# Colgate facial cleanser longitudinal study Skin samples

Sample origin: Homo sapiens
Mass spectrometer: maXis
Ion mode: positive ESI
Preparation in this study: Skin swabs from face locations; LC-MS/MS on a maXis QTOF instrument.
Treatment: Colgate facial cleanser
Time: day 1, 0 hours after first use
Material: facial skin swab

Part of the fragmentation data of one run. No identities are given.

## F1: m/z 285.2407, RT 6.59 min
	229.218 999
	137.140 843
	123.119 832
	169.133 832
	99.080 822
	167.111 801
	283.111 780
	266.225 708
	221.241 687
	249.202 687
	211.201 655
	101.059 624
	183.097 614
	205.212 593
	267.229 583
	283.232 583
	181.162 572
	283.174 572
	96.089 562
	131.102 562
	135.121 562
	170.162 562

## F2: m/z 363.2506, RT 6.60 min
	164.067 999
	361.212 971
	361.171 962
	323.191 752
	311.101 733
	290.120 704
	223.132 695
	163.074 657
	279.114 638
	299.126 638
	342.153 628
	245.194 609
	361.287 609
	195.110 552
	282.240 533
	243.079 524
	342.209 514
	255.202 504
	345.141 504
	193.044 495
	323.231 485
	264.236 466

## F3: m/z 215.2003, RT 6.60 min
	215.203 999
	103.072 333
	182.103 287
	95.079 235
	97.095 235
	179.189 205
	203.124 137
	197.135 119
	121.109 70

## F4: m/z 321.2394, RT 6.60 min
	319.223 999
	300.128 684
	299.133 672
	135.119 553
	181.122 547
	305.245 482
	131.058 458
	277.212 452
	133.099 422
	297.115 416
	203.135 381
	255.065 381
	177.161 345
	277.230 345
	165.119 333
	131.972 327
	151.021 327
	175.105 309
	319.160 303
	161.124 297
	193.059 297
	303.243 297

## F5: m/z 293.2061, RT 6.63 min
	257.232 999
	276.231 694
	137.104 628
	233.189 628
	109.104 590
	119.090 399
	275.200 399
	215.085 362
	194.119 352
	249.198 324
	123.124 304
	167.119 304
	277.227 304
	291.198 304
	170.156 181

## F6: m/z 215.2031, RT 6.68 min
	117.088 999
	89.063 689
	85.104 666
	83.087 654
	150.146 547
	101.059 500
	151.934 440
	103.075 422
	151.970 380
	187.116 345
	163.151 262
	98.094 232
	190.962 220
	149.988 214

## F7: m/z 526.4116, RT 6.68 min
	526.417 999
	509.401 415
	509.359 318
	257.239 141
	89.058 133
	133.081 103
	327.200 98
	221.133 96
	510.409 91
	177.106 87
	103.042 85
	510.380 84
	341.174 75
	524.326 75
	271.270 74
	313.272 67
	195.119 61
	147.070 56
	407.338 55
	239.141 54
	125.096 54
	134.092 52

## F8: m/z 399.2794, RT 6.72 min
	329.322 999
	179.101 836
	293.210 836
	341.238 755
	250.222 685
	301.165 685
	184.083 674
	268.186 674
	340.277 674
	341.295 662
	281.237 650
	125.098 616
	245.260 581
	321.249 569
	307.203 557
	221.091 535
	303.297 523
	397.321 523
	203.105 511
	127.031 488
	276.114 488
	361.241 453

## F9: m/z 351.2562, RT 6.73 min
	151.103 999
	119.094 729
	179.094 587
	333.272 587
	349.266 587
	138.124 547
	143.107 476
	177.124 452
	227.113 452
	123.123 444
	332.248 436
	159.116 420
	163.119 404
	182.142 396
	335.254 396
	261.170 381
	233.152 357
	265.091 333
	89.058 325
	293.210 317
	324.163 285
	309.252 278

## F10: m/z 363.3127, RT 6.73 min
	363.316 999
	133.082 582
	195.137 525
	361.254 514
	89.058 301
	177.102 292
	127.149 281
	151.099 242
	177.124 184
	257.277 177
	286.228 161
	275.265 154
	213.189 143
	120.084 140
	247.144 138
	258.243 134
	303.251 129
	197.151 127
	85.110 125
	295.279 120
	219.159 118
	335.058 118

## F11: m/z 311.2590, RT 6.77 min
	293.247 999
	309.236 949
	169.122 813
	235.218 804
	309.119 745
	137.101 711
	97.097 694
	111.119 635
	137.123 627
	263.202 618
	137.140 610
	163.111 584
	258.042 576
	293.171 550
	309.169 525
	214.034 517
	295.199 483
	181.092 474
	237.238 466
	229.188 440
	291.255 432
	261.211 423

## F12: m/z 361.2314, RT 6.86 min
	361.234 999
	185.070 114
	359.312 112
	359.206 96
	163.072 79
	359.241 59
	259.160 57
	96.098 54
	349.246 54
	241.218 47
	211.172 41
	300.279 41
	121.106 39
	193.204 38
	342.218 37
	151.022 36
	213.151 36
	151.107 35
	211.110 34
	297.167 34
	109.098 34
	133.070 33

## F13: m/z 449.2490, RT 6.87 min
	369.294 999
	370.300 184
	449.254 163
	447.301 63
	371.289 30

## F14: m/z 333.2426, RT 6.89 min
	331.221 999
	91.060 864
	149.048 855
	331.244 797
	89.067 778
	241.216 759
	183.216 644
	167.113 596
	179.070 528
	187.123 528
	213.169 528
	291.222 519
	150.140 461
	162.140 461
	293.078 461
	163.080 423
	191.133 423
	331.186 403
	312.145 375
	290.198 288
	195.029 279
	215.163 211

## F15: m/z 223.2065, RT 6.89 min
	205.189 999
	121.097 261
	111.078 242
	93.071 235
	95.093 216
	206.191 213
	109.097 197
	200.990 135
	135.115 126
	131.965 119
	163.140 110

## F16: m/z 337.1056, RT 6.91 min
	337.101 999
	335.242 114
	295.128 110
	295.211 88
	200.995 86
	191.163 81
	313.163 66
	187.016 60
	143.111 58
	222.110 54
	179.103 53
	335.140 51
	177.154 50
	293.137 49
	251.088 48
	183.182 47
	185.126 47
	167.049 47
	195.075 45
	321.272 44
	297.121 43
	105.067 41

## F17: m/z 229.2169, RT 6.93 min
	229.219 999
	103.079 99
	209.191 89
	102.066 77
	99.115 76
	115.078 70
	98.100 69
	183.110 64
	95.084 56
	127.129 56
	212.083 56
	89.056 51
	177.164 46
	164.145 40

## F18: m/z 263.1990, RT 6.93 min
	192.149 999
	153.120 652
	224.025 652
	175.153 641
	95.097 500
	191.177 467
	247.202 467
	245.235 315

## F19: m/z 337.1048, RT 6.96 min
	335.276 999
	247.127 567
	193.129 560
	313.146 545
	179.146 496
	275.217 489
	239.122 482
	100.077 461
	193.150 425
	243.222 425
	335.169 425
	137.050 404
	247.238 397
	207.182 382
	293.118 382
	169.104 333
	303.225 333
	303.291 312
	192.201 305
	172.965 298
	251.048 269
	280.270 262

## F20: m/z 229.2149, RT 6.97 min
	103.080 999
	131.102 631
	85.105 502
	111.083 432
	210.152 432
	89.059 412
	117.075 412
	209.178 407
	132.119 403
	95.085 383
	99.114 348
	191.191 333
	187.173 313
	227.196 303
	227.131 293
	210.208 288
	159.143 263
	115.073 253
	107.084 233
	153.125 233
	169.114 214
	149.055 179

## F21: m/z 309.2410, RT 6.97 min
	309.239 999
	307.224 356
	307.147 123
	111.070 100
	99.088 97
	245.240 93
	109.105 92
	164.865 89
	193.128 89
	121.101 88
	277.200 81
	209.168 80
	277.232 73
	135.085 72
	179.160 71
	180.154 69
	139.111 67
	231.209 67
	262.195 65
	206.132 57
	95.094 55
	225.190 49

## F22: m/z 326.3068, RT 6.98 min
	309.280 999
	108.075 536
	215.156 481
	147.128 475
	97.061 457
	109.111 414
	237.115 390
	233.180 372
	168.119 365
	160.125 359
	283.184 359
	233.229 353
	291.258 347
	291.294 335
	265.261 323
	111.123 305
	309.228 292
	97.104 286
	95.093 268
	153.118 268
	251.245 225
	247.247 219

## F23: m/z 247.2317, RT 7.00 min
	229.219 999
	247.233 257
	149.138 179
	186.101 173
	124.106 164
	218.141 164
	130.106 148
	89.067 130
	229.182 95
	206.020 92
	203.089 82
	230.226 43
	230.781 41

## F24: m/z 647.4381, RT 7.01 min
	647.446 999
	332.238 100
	336.281 99
	645.421 87
	337.104 62
	644.431 59
	365.278 56
	645.371 55
	331.238 51
	348.273 46
	335.255 43
	323.248 43
	397.186 42
	627.422 42
	261.153 38
	265.134 37
	345.185 36
	173.107 35
	145.108 34
	207.152 34
	249.115 33
	164.162 33

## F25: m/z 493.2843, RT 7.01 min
	413.323 999
	414.341 228
	491.313 132
	493.288 110
	491.345 85
	414.265 75
	255.248 59
	415.321 47
	195.150 37
	222.094 36
	233.153 30
	457.308 30
	277.202 26
	310.176 25
	290.159 24
	473.468 23
	201.020 22
	377.206 22
	201.180 22
	175.155 22
	363.137 22
	276.258 21

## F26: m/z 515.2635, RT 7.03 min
	435.357 999
	436.374 262
	513.311 195
	513.351 170
	133.092 165
	436.340 142
	435.243 140
	513.271 94
	239.160 84
	239.137 75
	513.213 69
	177.094 59
	399.260 55
	89.061 51
	395.325 51
	437.386 50
	240.172 46
	512.326 43
	347.229 42
	127.117 41
	329.273 39
	88.079 38

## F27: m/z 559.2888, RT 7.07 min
	559.286 999
	479.386 329
	480.383 69
	283.174 65
	480.408 64
	480.342 63
	557.335 63
	557.436 46
	177.111 41
	239.160 41
	251.130 40
	123.040 33
	197.230 33
	331.214 32
	439.338 31
	101.051 29
	107.084 29
	221.135 29
	557.204 29
	251.185 28
	432.241 28
	127.144 27

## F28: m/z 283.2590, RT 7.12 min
	283.263 999
	237.218 771
	253.207 214
	219.208 200
	238.219 194
	235.196 138
	97.113 130
	163.161 130
	111.110 128
	135.122 128
	155.140 125
	107.082 111
	183.113 109
	251.227 108
	209.071 105
	97.069 103
	122.106 100
	114.106 89
	163.074 84
	217.198 84
	267.205 83
	125.137 77

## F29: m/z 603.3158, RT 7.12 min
	523.442 999
	523.386 993
	524.401 972
	601.394 516
	281.133 385
	413.339 342
	327.184 336
	601.342 333
	524.352 327
	327.206 290
	541.424 266
	221.133 263
	525.399 257
	283.262 244
	540.256 244
	483.346 235
	308.159 226
	348.266 220
	542.394 220
	177.114 214
	600.363 214
	233.153 211

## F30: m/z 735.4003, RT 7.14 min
	735.395 999
	615.442 108
	616.449 35
	733.435 27
	281.246 23
	655.491 23
	634.462 16
	633.468 16
	635.459 14
	185.127 11
	656.512 10
	617.454 9
	177.111 9
	617.432 9
	239.087 8
	333.197 7
	732.497 7
	731.456 7
	633.421 6
	636.461 6
	281.082 6
	184.081 6

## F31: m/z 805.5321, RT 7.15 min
	805.525 999
	803.446 118
	803.529 113
	281.247 91
	721.505 83
	723.535 76
	335.184 74
	722.507 69
	470.375 67
	322.296 64
	511.278 63
	183.132 62
	261.164 60
	81.036 59
	89.061 59
	802.424 59
	187.161 58
	236.161 58
	330.216 55
	531.358 53
	334.172 52
	461.220 52

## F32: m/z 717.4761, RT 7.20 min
	717.469 999
	634.453 205
	173.150 150
	635.467 126
	715.510 114
	715.425 93
	633.451 74
	197.137 65
	321.232 55
	347.258 52
	419.233 50
	393.193 49
	275.134 44
	339.283 43
	182.076 43
	443.284 42
	273.179 41
	715.389 41
	441.368 40
	505.337 40
	303.137 39
	157.055 38

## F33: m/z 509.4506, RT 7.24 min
	255.234 999
	237.226 704
	219.197 216
	238.230 148
	256.229 129
	135.124 125
	507.341 113
	219.229 103
	171.136 100
	185.147 96
	171.119 94
	238.200 85
	507.312 85
	121.113 83
	507.275 77
	199.185 74
	97.071 69
	256.259 66
	269.275 64
	491.432 63
	115.075 61
	111.087 59

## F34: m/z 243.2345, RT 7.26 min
	223.199 999
	85.108 916
	101.060 889
	111.080 843
	157.119 815
	95.077 779
	196.145 751
	125.100 742
	159.134 687
	187.151 651
	97.065 623
	121.103 614
	86.097 559
	107.084 550
	103.072 532
	111.119 522
	205.227 504
	167.087 495
	173.136 495
	89.054 486
	89.073 486
	205.207 486

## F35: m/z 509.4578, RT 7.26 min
	255.234 999
	237.222 680
	219.214 284
	256.229 198
	238.226 142
	507.320 102
	167.146 78
	507.354 78
	269.247 77
	123.124 73
	199.167 61
	163.154 59
	111.086 56
	85.097 52
	163.140 51
	270.249 47
	125.089 46
	199.193 46
	121.114 45
	125.108 43
	149.136 42
	213.185 41

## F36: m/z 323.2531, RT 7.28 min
	323.251 999
	321.236 881
	179.138 425
	277.206 389
	282.276 207
	277.175 170
	282.327 146
	99.085 128
	259.202 121
	278.219 116
	307.271 94
	179.195 93
	163.148 89
	150.134 87
	105.072 86
	278.281 85
	261.215 83
	109.095 82
	121.103 81
	151.111 78
	194.131 75
	235.153 68

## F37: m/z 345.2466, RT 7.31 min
	161.071 999
	283.120 958
	310.283 887
	123.109 856
	149.098 785
	164.097 754
	261.193 673
	115.080 612
	343.175 612
	216.909 602
	329.143 571
	137.119 561
	229.131 561
	329.250 551
	327.166 540
	215.029 500
	132.036 489
	95.095 459
	175.115 387
	215.151 387
	325.090 387
	309.312 377

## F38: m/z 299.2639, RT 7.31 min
	237.216 999
	219.203 422
	237.294 267
	135.115 259
	238.220 198
	137.127 170
	177.168 161
	109.094 159
	238.249 146
	281.243 141
	97.100 134
	163.150 133
	97.120 123
	81.061 114
	121.094 107
	93.068 104
	107.102 103
	112.101 100
	121.131 100
	127.114 99
	217.200 89
	195.150 85

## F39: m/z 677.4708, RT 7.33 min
	677.461 999
	379.267 65
	349.272 26
	675.442 25
	319.235 23
	365.121 22
	675.404 20
	307.268 17
	673.551 16
	133.082 16
	674.480 16
	380.263 15
	675.521 15
	346.225 14
	439.338 12
	674.412 12
	337.089 12
	109.059 11
	163.115 11
	661.447 10
	673.414 10
	212.092 10

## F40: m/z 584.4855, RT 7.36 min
	584.477 999
	567.448 357
	133.087 183
	177.118 153
	568.426 108
	568.459 86
	371.222 70
	523.421 56
	89.059 54
	221.126 52
	127.145 44
	329.302 41
	524.453 39
	285.266 36
	285.308 36
	569.484 35
	582.391 33
	265.166 31
	283.167 27
	242.239 23
	151.141 22
	569.419 22

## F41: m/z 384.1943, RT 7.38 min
	272.057 999
	366.367 706
	382.221 603
	272.092 528
	382.404 511
	264.135 448
	195.071 442
	323.260 425
	93.069 396
	325.138 396
	268.128 385
	287.239 367
	365.297 322
	382.288 316
	195.140 304
	183.059 293
	288.124 293
	207.180 287
	239.237 287
	179.012 281
	291.946 281
	348.270 281

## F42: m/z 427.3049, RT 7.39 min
	427.310 999
	384.202 176
	425.217 41
	209.092 36
	385.204 35
	193.204 33
	279.281 32
	272.079 32
	203.141 31
	95.083 31
	159.120 30
	179.110 29
	255.123 27
	183.121 26
	425.277 25
	386.194 25
	347.160 24
	251.190 23
	254.244 23
	263.254 23
	204.181 23
	217.203 22

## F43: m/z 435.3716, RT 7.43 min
	239.149 999
	133.083 636
	177.109 466
	240.161 211
	285.278 197
	329.313 191
	89.056 165
	433.317 125
	151.090 113
	241.250 104
	134.088 94
	286.285 94
	127.145 93
	163.101 86
	308.012 85
	419.325 84
	155.057 79
	391.330 79
	433.239 79
	394.238 77
	202.160 75
	141.169 74

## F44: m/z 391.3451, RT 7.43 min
	195.121 999
	133.083 244
	285.273 205
	177.116 194
	89.061 191
	107.072 155
	196.125 147
	197.222 105
	151.096 102
	155.185 78
	134.095 76
	389.249 74
	135.105 69
	97.106 65
	127.144 58
	193.145 51
	121.104 50
	125.088 47
	179.138 46
	330.297 46
	193.120 44
	95.090 43

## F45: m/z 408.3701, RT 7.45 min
	391.339 999
	195.121 189
	392.340 165
	177.111 136
	151.089 128
	393.354 80
	243.051 77
	196.125 69
	139.140 60
	391.282 56
	114.134 55
	141.164 53
	317.213 51
	406.267 51
	406.345 50
	331.260 48
	80.941 47
	133.086 47
	179.111 47
	279.236 47
	281.238 45
	191.161 44

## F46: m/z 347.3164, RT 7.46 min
	151.096 999
	347.319 874
	133.086 661
	89.058 431
	253.254 418
	152.096 265
	327.290 246
	328.287 187
	127.151 172
	236.242 168
	241.245 166
	235.238 156
	345.229 144
	85.099 133
	83.085 129
	90.065 129
	95.084 129
	109.107 113
	197.159 113
	151.146 109
	113.095 107
	179.188 105

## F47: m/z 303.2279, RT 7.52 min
	238.217 999
	283.258 770
	183.108 753
	241.187 737
	284.182 737
	167.094 672
	223.228 606
	253.165 491
	301.143 278
	300.941 180

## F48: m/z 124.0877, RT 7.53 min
	124.087 999
	84.068 98

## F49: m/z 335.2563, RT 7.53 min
	335.252 999
	333.261 76
	333.232 51
	149.096 40
	159.118 39
	333.183 39
	333.313 32
	195.070 31
	277.169 31
	171.090 30
	236.155 30
	149.147 27
	277.191 26
	161.117 25
	237.175 25
	292.243 24
	251.241 21
	315.152 21
	320.114 20
	240.149 20
	275.227 19
	305.228 19

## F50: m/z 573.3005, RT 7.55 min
	573.299 999
	571.332 62
	571.380 55
	453.367 51
	317.221 42
	493.353 40
	165.078 31
	186.126 28
	298.276 28
	93.070 27
	454.352 26
	218.119 26
	493.396 26
	269.031 25
	275.103 25
	457.281 23
	570.409 23
	215.092 23
	145.078 23
	239.077 22
	241.175 22
	296.916 22

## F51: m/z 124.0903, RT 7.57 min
	124.092 999
	81.071 108
	84.071 37

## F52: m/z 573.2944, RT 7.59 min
	554.477 999
	493.418 919
	266.248 742
	109.106 417
	571.410 409
	475.346 405
	96.060 397
	570.424 397
	555.491 381
	178.098 357
	231.215 325
	516.419 325
	247.156 317
	469.353 293
	555.401 289
	133.088 285
	166.104 281
	180.120 277
	313.255 277
	571.037 277
	571.307 277
	121.104 257

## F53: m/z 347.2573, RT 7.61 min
	105.072 999
	345.185 930
	269.169 860
	285.212 846
	205.191 721
	329.195 721
	157.081 666
	305.128 666
	121.062 597
	179.142 597
	204.168 597
	215.176 583
	174.053 527
	269.256 500
	344.023 250
	311.270 208

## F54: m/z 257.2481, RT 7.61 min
	145.134 999
	89.063 552
	186.104 482
	125.138 475
	97.097 461
	109.094 447
	95.063 440
	187.181 440
	103.067 433
	85.096 426
	199.086 419
	237.223 405
	81.068 377
	101.065 349
	163.153 321
	171.127 321
	111.116 307
	181.090 307
	233.897 307
	173.169 210
	124.093 105

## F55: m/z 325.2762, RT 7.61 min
	279.229 999
	280.234 293
	263.252 291
	95.084 272
	183.129 212
	251.236 203
	261.215 201
	323.248 175
	111.089 172
	309.310 163
	251.193 153
	111.115 130
	179.152 128
	233.211 127
	169.186 118
	233.258 118
	291.261 118
	137.138 113
	151.116 108
	265.242 104
	107.092 102
	149.997 99

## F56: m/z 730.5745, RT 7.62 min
	177.107 999
	133.084 996
	713.541 932
	728.477 567
	669.507 493
	221.135 416
	357.190 384
	243.108 362
	117.089 339
	714.562 320
	89.055 307
	670.516 307
	405.297 298
	727.514 259
	255.263 256
	433.166 256
	131.068 253
	433.228 243
	621.439 243
	727.410 243
	166.088 240
	123.119 237

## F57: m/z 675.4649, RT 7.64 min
	675.457 999
	673.433 328
	673.485 229
	672.476 186
	672.516 169
	347.244 162
	167.108 152
	225.113 135
	149.087 134
	310.248 131
	613.328 126
	117.069 124
	264.202 121
	92.060 119
	121.064 119
	311.115 118
	347.205 112
	245.142 111
	229.184 105
	243.172 105
	348.242 105
	522.341 105

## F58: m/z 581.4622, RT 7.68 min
	581.454 999
	133.084 382
	177.110 358
	371.223 339
	299.290 244
	343.318 137
	89.060 129
	579.385 122
	221.137 111
	265.164 90
	283.176 72
	117.089 66
	372.225 66
	344.318 63
	178.114 62
	327.201 61
	493.403 59
	97.098 59
	211.236 58
	161.114 52
	87.046 50
	131.071 43

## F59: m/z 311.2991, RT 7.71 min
	265.248 999
	270.247 999
	293.184 922
	270.289 892
	143.108 808
	84.091 656
	151.158 648
	111.100 640
	281.238 602
	125.145 579
	166.165 572
	185.159 572
	252.093 572
	233.122 534
	96.092 503
	107.099 503
	249.207 503
	299.217 495
	91.045 480
	183.117 473
	309.221 450
	135.103 442

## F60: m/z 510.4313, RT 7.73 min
	493.412 999
	494.422 307
	283.179 208
	177.114 144
	133.088 140
	89.060 60
	449.343 56
	221.147 48
	449.383 44
	201.166 39
	284.176 38
	117.093 37
	343.322 37
	195.127 36
	134.086 32
	495.441 31
	135.080 31
	496.445 29
	211.247 28
	265.168 26
	133.986 24
	265.074 24

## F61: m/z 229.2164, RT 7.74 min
	201.186 999
	201.155 463
	193.108 349
	219.188 349
	100.961 338
	89.052 297
	194.169 286
	202.194 260
	202.168 234
	219.218 213
	103.079 115
	157.117 78

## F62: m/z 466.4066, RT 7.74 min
	449.388 999
	239.152 368
	450.377 267
	466.400 259
	133.085 219
	177.108 144
	155.174 56
	451.420 52
	195.127 51
	451.380 50
	405.344 50
	343.327 48
	406.367 48
	165.129 40
	192.116 38
	313.071 37
	117.090 36
	196.084 36
	111.082 36
	111.117 36
	277.138 35
	325.266 34

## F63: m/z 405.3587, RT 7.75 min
	195.127 999
	89.062 272
	133.076 112
	107.074 98
	141.170 70
	196.122 70
	177.112 65
	299.288 63
	197.130 60
	309.104 53
	315.045 53
	403.230 51
	125.137 49
	90.064 47
	151.081 46
	389.343 46
	135.093 45
	155.181 45
	255.264 43
	339.277 43
	277.154 41
	151.101 40
